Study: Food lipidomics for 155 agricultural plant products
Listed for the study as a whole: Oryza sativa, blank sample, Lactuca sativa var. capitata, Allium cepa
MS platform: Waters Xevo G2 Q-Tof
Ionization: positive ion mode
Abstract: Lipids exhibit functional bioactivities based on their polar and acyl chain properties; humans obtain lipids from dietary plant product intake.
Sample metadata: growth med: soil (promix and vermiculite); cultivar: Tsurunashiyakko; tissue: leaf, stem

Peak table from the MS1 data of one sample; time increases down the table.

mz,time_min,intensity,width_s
689.501,8.35,4.8e2,7
688.628,8.35,3.2e2,4
688.586,8.35,8.0e2,3
129.107,8.35,5.4e2,1
926.821,8.35,3.3e2,5
940.818,8.36,1.1e3,4
924.802,8.36,1.0e3,4
766.644,8.36,5.9e2,4
710.476,8.36,5.8e2,6
864.799,8.36,4.9e2,3
827.715,8.36,4.3e2,3
780.556,8.36,3.6e2,3
757.562,8.36,2.9e2,5
699.651,8.37,4.9e2,3
279.163,8.37,3.3e2,3
171.152,8.37,3.2e2,3
850.752,8.37,3.1e2,3
1086.748,8.37,3.0e2,2
863.765,8.37,6.8e2,1
699.635,8.37,6.2e2,5
873.577,8.37,5.0e2,2
938.829,8.37,3.1e2,2
749.619,8.38,8.0e2,3
860.765,8.38,7.9e2,6
925.804,8.38,6.7e2,2
836.766,8.38,3.7e2,3
538.457,8.38,3.3e2,4
889.539,8.38,3.1e2,3
998.886,8.38,8.7e2,7
756.557,8.38,8.4e2,7
939.819,8.38,6.3e2,2
1036.868,8.38,5.7e2,2
573.491,8.38,4.9e2,5
706.652,8.38,4.9e2,4
989.999,8.38,4.4e2,1
972.843,8.38,3.1e2,2
977.837,8.39,7.1e2,2
545.512,8.39,6.5e2,4
693.453,8.39,4.4e2,2
671.460,8.39,4.4e2,2
